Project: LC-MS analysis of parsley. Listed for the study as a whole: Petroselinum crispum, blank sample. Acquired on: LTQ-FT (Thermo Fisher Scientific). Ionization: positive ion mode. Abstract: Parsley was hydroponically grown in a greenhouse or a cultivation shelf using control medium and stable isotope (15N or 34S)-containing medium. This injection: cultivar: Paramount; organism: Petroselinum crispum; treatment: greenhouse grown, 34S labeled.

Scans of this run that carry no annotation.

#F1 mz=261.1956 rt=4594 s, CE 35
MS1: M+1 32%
strong (>30%): 243.1599
medium (5-30%): 104.9031 145.0209 159.0810 176.9458 182.9114 202.2394 215.0606 219.0902 225.1923
weak (<5%): 192.0607 197.1344 230.1150

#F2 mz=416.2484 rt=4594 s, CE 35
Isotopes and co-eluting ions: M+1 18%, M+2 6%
strong (>30%): 381.8385 399.2994
medium (5-30%): 309.8278 314.9472 371.0918 400.2041 401.1517
weak (<5%): 254.9372

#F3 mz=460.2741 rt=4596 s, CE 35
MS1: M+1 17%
strong (>30%): 424.3713 425.0668
medium (5-30%): 207.0837 294.8979 383.2358
weak (<5%): 251.1837

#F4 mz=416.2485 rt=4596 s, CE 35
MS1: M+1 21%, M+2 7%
strong (>30%): 150.8680 223.2081 333.1332 343.2009 371.1026 382.2644 399.3688 400.1942
medium (5-30%): 132.9685 163.8983 179.1161 221.0435 227.1879 273.9890 276.1553 279.1500 293.2347 310.0739 311.0713 338.1508 339.3047 357.0522

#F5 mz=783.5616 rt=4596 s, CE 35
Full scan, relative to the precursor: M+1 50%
strong (>30%): 403.1152 503.3671 519.1507 521.4943 709.2678 750.6241 765.5261
medium (5-30%): 270.8032 274.1198 334.8990 425.4335 452.1707 497.9908 517.5425 547.4362 561.2806 563.9410 621.0674 651.0395 676.0560 737.5259 748.4212

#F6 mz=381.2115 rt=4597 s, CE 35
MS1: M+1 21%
strong (>30%): 251.1377 363.2776
medium (5-30%): 207.0780 281.2540 335.2686 337.1106 338.9952 361.8476 371.8311

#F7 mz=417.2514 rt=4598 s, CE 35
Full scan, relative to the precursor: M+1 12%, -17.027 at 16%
strong (>30%): 382.0564 399.2860
medium (5-30%): 143.1905 197.0709 198.1405 209.0562 218.8098 231.1467 246.8715 264.1288 269.2316 275.3434 291.2827 323.3873 329.0388 365.0849 374.0075 381.3600 397.8872
weak (<5%): 173.0958 259.2850 343.3549

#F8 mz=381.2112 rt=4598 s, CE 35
strong (>30%): 363.2195
medium (5-30%): 251.1663 339.0450
weak (<5%): 303.0950 323.0882 337.2039

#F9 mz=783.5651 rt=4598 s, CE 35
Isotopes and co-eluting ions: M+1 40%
strong (>30%): 482.3232 503.3431 521.3325 650.9666 683.2244 691.4808 737.2917 747.3516 765.5257
medium (5-30%): 287.1685 519.2715 528.8378 565.3447 569.5743 599.4824 616.9481 627.3189 631.4141 633.2589 725.3932 729.2837 767.4300

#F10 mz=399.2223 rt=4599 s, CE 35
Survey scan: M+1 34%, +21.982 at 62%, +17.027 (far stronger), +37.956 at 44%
strong (>30%): 381.2952
medium (5-30%): 154.8868 188.9611 202.7965 219.2390 225.2056 232.9032 273.9714 297.1052 298.3311 300.9232 311.2170 325.2352 333.3553 338.7947 352.1389 353.2699 358.3224 367.2116 369.7672 370.8051
weak (<5%): 227.0090

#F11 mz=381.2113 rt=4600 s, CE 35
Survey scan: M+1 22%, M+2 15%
strong (>30%): 363.3114
medium (5-30%): 152.8177 209.2361 251.1758 296.8624 321.0421 323.0691 362.6942
weak (<5%): 218.8900 279.2768 335.2377 339.1157

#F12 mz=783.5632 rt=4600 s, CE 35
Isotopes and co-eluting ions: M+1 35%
strong (>30%): 503.1948 521.2825 651.1535 737.3157 765.4240
medium (5-30%): 370.9821 389.2031 453.3291 467.2314 539.2933 565.5505 583.1584 617.4110 648.2634 660.8318 693.4614 697.3612 719.0888 729.3066 753.7881 760.0429 761.9431

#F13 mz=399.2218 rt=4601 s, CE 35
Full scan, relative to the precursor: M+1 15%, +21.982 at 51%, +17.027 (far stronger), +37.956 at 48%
strong (>30%): 233.0647 341.1532 356.3040 371.3464 381.4630
medium (5-30%): 178.8044 193.1034 193.9047 242.1668 242.9514 267.1620 280.9717 284.2802 311.1151 329.2909 334.8694 339.2789 343.1189 353.2248 355.4392 360.2310 379.3076

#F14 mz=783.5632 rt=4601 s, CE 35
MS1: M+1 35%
strong (>30%): 593.2448 724.2817 766.5137
medium (5-30%): 271.2219 277.1417 381.9327 449.4521 459.2226 478.5575 503.7012 521.2724 522.8312 551.6700 565.2523 569.4849 591.3904 608.7593 612.6242 622.2729 650.4073 730.9496 762.4254

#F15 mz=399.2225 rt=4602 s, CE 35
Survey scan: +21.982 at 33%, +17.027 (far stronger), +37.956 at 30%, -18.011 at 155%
strong (>30%): 381.2302
medium (5-30%): 166.1048 173.1797 195.9795 241.1836 255.8047 266.7337 271.2294 299.0898 300.8976 303.2995 311.2171 323.2107 325.2971 327.2935 341.2511 344.1865 353.2104 354.8017 357.3332 365.3960 372.3372

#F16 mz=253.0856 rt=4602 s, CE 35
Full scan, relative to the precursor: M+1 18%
strong (>30%): 151.0429
medium (5-30%): 129.0032 165.0734 197.1944 225.1950 235.1371 237.9975

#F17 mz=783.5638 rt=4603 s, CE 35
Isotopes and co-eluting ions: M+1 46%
strong (>30%): 271.3178 610.2423 652.0356 665.5141 738.4636 749.4251 751.0875 766.9778
medium (5-30%): 401.0101 476.1533 521.4980 522.3538 532.1927 567.7734 602.4376 631.0651 650.5482 661.5129 684.6901 698.2393 725.2714 737.3275

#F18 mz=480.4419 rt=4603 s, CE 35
strong (>30%): 184.1519 462.2985
weak (<5%): 317.2505 420.2844 421.1281

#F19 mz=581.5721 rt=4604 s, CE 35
strong (>30%): 323.3156 500.5038 521.3077 535.2028 545.2510 563.4752
medium (5-30%): 216.9462 285.0455 286.9417 359.8935 381.4078 437.4551 446.4352 448.9551 451.8643 481.4025 491.2100 503.3277 507.2633 519.7088 522.6924 552.5838

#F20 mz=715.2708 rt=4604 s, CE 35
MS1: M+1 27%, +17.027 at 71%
strong (>30%): 270.9260 325.1271 367.8306 398.9406 464.1998 469.4420 485.6719 525.3549 553.3039 563.6537 599.4387 627.5427 637.1765 643.4111 665.8904 697.5643 704.0861
medium (5-30%): 273.0726 496.0754 523.1697 569.5328 640.4518

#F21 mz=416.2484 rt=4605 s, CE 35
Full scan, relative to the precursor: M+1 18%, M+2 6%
strong (>30%): 382.3000 382.9922 400.2450
medium (5-30%): 254.2841 310.9001 399.4480 401.0563
weak (<5%): 355.3119

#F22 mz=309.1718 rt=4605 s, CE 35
strong (>30%): 103.0269 147.0082 178.9557 291.1727
medium (5-30%): 126.9367 134.9765 144.9397 165.0063 168.9956 175.0600 189.0045 190.8794 217.0328 223.0822 249.1216 251.1458 262.9440 265.0818 267.1762 273.2737 274.3048 281.1422

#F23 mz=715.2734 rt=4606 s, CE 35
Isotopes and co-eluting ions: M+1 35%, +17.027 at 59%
strong (>30%): 313.2825 366.3508 400.2264 453.3712 515.4370 535.5320 575.3940 585.0560 602.8100 606.5475 655.1256 678.9169 683.5891 697.5324 700.0469
medium (5-30%): 409.7252 455.9404 508.9419 513.4161 519.1031 576.8448 631.6577

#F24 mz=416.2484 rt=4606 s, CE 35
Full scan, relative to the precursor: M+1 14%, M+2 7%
strong (>30%): 382.3332 383.0043
medium (5-30%): 242.0836 340.3699 355.2100 372.3186 377.1092 400.3102 400.9494

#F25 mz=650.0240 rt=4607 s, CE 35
strong (>30%): 271.1870 350.0670 391.2612 396.2238 603.2178 631.4288
medium (5-30%): 276.2829 361.2672 437.0954 475.1734 488.4814 515.2581 521.3002 531.6546 532.3006 535.3880 541.5864 604.4701 616.7174 617.7099 621.2530 632.3441

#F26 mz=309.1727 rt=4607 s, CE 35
strong (>30%): 102.9947 147.0226 179.0550 291.1906
medium (5-30%): 126.9845 135.0227 165.0117 175.0045 189.0654 191.0149 233.2478 235.0518 243.0581 251.1979 263.1480 267.0565 272.9545
weak (<5%): 117.0349 249.1218 276.9542 281.3013

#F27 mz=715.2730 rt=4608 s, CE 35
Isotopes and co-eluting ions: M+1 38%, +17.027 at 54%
strong (>30%): 258.8280 283.3023 339.1329 405.3685 451.2269 461.4739 478.5417 499.4922 502.4437 567.6545 583.2965 625.4828 655.3218 669.2851 671.4288 696.5634 697.5309
medium (5-30%): 239.0709 411.2805 503.2391 515.6203 627.5482

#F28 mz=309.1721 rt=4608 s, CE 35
strong (>30%): 103.0640 146.9991 179.0507 291.0872
medium (5-30%): 127.0067 134.9923 144.8895 171.0944 175.0522 189.1656 235.0261 243.2196 249.2077 251.1519 254.9666 263.1118 267.0241 273.2976 281.1050
weak (<5%): 116.9824 231.0865 232.9852

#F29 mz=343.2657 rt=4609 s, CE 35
strong (>30%): 325.3225
medium (5-30%): 314.3771 324.6958
weak (<5%): 307.2085

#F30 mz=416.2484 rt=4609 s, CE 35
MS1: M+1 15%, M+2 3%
strong (>30%): 382.4584 383.0975 400.3277
medium (5-30%): 381.7783

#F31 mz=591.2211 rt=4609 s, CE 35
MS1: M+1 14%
strong (>30%): 247.0953 327.2184
medium (5-30%): 175.2253 176.9582 178.9483 189.1945 203.2069 204.9976 295.2305 325.2076 415.1330 453.3231 531.2449 545.2891 555.3471 573.0719 573.8912
weak (<5%): 200.8132 220.9258 237.1695 477.2269

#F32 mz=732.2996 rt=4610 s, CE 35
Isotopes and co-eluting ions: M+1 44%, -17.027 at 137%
strong (>30%): 318.8949 391.4152 393.1494 525.3925 607.4955 613.4113 651.0368 659.2896 705.2263 713.3409 714.1569 721.1011
medium (5-30%): 267.1976 486.1534 517.2319 548.4100 570.5709 626.8248 632.3525 640.4678 671.9379 700.1241

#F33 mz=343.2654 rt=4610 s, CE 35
strong (>30%): 325.2024
weak (<5%): 307.2361

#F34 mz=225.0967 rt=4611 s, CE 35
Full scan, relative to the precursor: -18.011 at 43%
strong (>30%): 183.8988 207.0058
medium (5-30%): 104.8953 123.1326 146.9040 149.1791 165.1165 169.1889 179.1241 180.9850 182.8531 189.1832 202.0127 204.0424 208.1618 209.0710 213.0119
weak (<5%): 94.9358 129.0509

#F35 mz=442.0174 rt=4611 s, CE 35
strong (>30%): 221.2510 362.2728 367.7121 401.4134 423.2507
medium (5-30%): 204.9487 220.2045 239.2374 267.2841 301.8931 309.0551 311.2277 312.1113 352.3796 353.3621 364.8503 383.0919 411.2496 419.4808 424.5084 425.2865 426.2556

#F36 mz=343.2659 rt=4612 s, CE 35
strong (>30%): 325.2946

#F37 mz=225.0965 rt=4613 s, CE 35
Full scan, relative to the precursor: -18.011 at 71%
strong (>30%): 183.9125 207.1014
medium (5-30%): 99.9060 123.0911 147.1003 162.9501 178.9426 182.8686 189.0099 197.1155 204.0983 208.0517 209.0602 210.1369
weak (<5%): 165.0299 181.0657

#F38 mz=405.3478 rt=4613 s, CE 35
strong (>30%): 155.0546 369.2639 387.1651
medium (5-30%): 136.9849 162.1937 183.0907 186.0615 194.8936 207.0668 220.1101 234.9439 277.2153 280.0120 315.2625 323.2006 325.2896 341.2146 343.3035 345.3000 356.2179 364.2296 388.0958

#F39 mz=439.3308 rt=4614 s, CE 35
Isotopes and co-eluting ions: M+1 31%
strong (>30%): 220.1917
medium (5-30%): 421.2645

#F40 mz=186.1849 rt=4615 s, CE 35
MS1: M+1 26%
strong (>30%): 116.0104
medium (5-30%): 88.0483 144.0709

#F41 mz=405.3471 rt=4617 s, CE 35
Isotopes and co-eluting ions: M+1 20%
strong (>30%): 220.1733 387.3375
medium (5-30%): 136.9939 186.0399 201.0000 204.9082 238.7476 242.9734 249.1787 258.8899 261.2480 273.1089 301.3520 334.1851 337.3041 340.8391 342.0576 347.3750 358.9227 369.2577 388.1705 405.3471

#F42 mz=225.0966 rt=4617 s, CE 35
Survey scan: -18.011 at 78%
strong (>30%): 183.9914 207.1218
medium (5-30%): 105.0454 147.0885 151.1870 165.0866 169.1146 179.0040 189.0807 197.1913 203.9874 209.0432
weak (<5%): 97.1048 210.2006

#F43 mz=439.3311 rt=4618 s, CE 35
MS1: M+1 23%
strong (>30%): 220.2140
medium (5-30%): 191.1717 192.9732 338.2552 365.1508 379.2847 421.2264
weak (<5%): 380.7932 393.0891 394.0783

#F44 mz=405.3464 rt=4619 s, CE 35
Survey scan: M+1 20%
strong (>30%): 186.0685 220.2437 387.1865
medium (5-30%): 205.2188 211.2578 214.9232 230.8837 269.2119 273.2339 274.0085 307.1888 317.1939 343.3835 345.0880 352.2375 357.1971 361.2146 369.4005 375.2605 388.3257
weak (<5%): 244.2593 253.1790

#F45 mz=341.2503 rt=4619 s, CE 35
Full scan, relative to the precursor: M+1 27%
strong (>30%): 323.2097
weak (<5%): 305.3120

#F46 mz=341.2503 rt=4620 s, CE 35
strong (>30%): 323.1999
weak (<5%): 247.2195

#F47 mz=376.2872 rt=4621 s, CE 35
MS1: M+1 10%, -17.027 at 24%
strong (>30%): 320.1648 358.2434
medium (5-30%): 125.0220 158.9834 173.0707 201.8258 255.2534 266.8055 271.0056 287.2261 308.8090 313.1705 316.2770 319.0519 328.8679 331.6766 341.1710 343.0313 345.4236 359.1397 361.1680 361.9910

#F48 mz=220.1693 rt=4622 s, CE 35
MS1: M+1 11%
strong (>30%): 121.9357
medium (5-30%): 104.9333

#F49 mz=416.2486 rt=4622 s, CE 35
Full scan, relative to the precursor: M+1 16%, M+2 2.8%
strong (>30%): 381.1115
medium (5-30%): 309.0413 338.9326 398.1818 398.9258

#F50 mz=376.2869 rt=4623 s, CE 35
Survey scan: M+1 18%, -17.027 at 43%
strong (>30%): 287.1581 320.2045 345.0927 358.1320 359.1407
medium (5-30%): 157.1727 168.9467 181.1327 261.7144 264.1127 273.1012 284.2882 299.1300 306.9768 313.2220 316.6792 318.9681 323.2088 326.2701 329.9914 334.3676 340.9167

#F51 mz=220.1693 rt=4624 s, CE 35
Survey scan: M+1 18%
strong (>30%): 121.9772
medium (5-30%): 104.9736

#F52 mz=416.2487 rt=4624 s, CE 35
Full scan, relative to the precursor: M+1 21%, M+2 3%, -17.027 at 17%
strong (>30%): 381.0702
medium (5-30%): 380.3127 396.9651 397.7841
weak (<5%): 309.2358

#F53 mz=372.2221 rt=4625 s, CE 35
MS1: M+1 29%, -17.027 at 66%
strong (>30%): 283.2589
medium (5-30%): 354.3506 355.2079

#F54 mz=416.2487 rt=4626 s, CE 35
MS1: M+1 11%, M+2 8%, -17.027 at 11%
strong (>30%): 381.0572 398.3307
medium (5-30%): 309.1287 380.2690
weak (<5%): 399.2307

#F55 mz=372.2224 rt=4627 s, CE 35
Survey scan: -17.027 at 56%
strong (>30%): 283.2678
medium (5-30%): 312.3697 354.1331 355.1679

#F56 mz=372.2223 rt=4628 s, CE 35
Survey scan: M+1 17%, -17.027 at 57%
strong (>30%): 283.2007
medium (5-30%): 312.3092 354.3673 355.2930

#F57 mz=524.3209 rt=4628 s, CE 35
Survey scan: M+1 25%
strong (>30%): 210.8414 254.1394 349.3849 468.2435 479.2004 481.3068 489.2095 496.3241 506.5347 507.3942
medium (5-30%): 221.1720 240.2338 259.9254 404.6862 412.4867 426.3412 443.2656 451.2176 466.0891 478.3106 492.4151 505.3264

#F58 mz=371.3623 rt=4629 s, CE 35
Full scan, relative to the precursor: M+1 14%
strong (>30%): 353.2946
medium (5-30%): 123.9572 133.1025 149.0419 186.2125 199.1296 209.0809 221.1583 265.2222 280.8604 321.1923 325.2275 335.0725 343.2624
weak (<5%): 177.0989 237.1398 255.0133 275.0938 308.9721

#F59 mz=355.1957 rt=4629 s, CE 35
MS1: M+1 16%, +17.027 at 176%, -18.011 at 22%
strong (>30%): 337.1102
medium (5-30%): 267.0897 313.1304 314.1580 327.2546 331.0795 332.0881 338.3216
weak (<5%): 309.1666

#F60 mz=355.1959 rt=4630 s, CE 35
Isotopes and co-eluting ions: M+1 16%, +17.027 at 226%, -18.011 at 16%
strong (>30%): 326.3500 337.3552
medium (5-30%): 267.0937 297.2321 313.0684 313.9861 331.2061 336.4135 338.4022

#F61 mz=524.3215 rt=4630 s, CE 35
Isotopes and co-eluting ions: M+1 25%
strong (>30%): 489.2280 506.2973
medium (5-30%): 171.0926 328.2452 329.4047 355.2654 357.0062 376.1114 389.8636 425.8118 438.7681 451.0125 453.5014 456.9218 464.3078 466.4249 468.2606 486.7529 491.4113 499.2870 507.2390 508.6531

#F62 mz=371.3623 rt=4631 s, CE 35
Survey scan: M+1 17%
strong (>30%): 186.2341 353.2796
medium (5-30%): 132.9625 176.8429 205.1371 211.0615 229.0277 237.1786 272.1609 283.2214 287.0163 310.3288 311.2425 325.3810 327.2832 343.0294 355.0446 362.2142
weak (<5%): 239.0112 279.1942 324.1601 329.2836

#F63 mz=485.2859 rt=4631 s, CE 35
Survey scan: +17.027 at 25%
strong (>30%): 255.2034 354.7863 411.2777 425.3456 467.2975
medium (5-30%): 181.2065 241.1890 252.9517 268.8279 291.2111 294.1214 295.0682 309.0703 314.7367 317.2283 318.0998 335.1990 353.3108 383.3550 393.2132 457.0916 468.1903
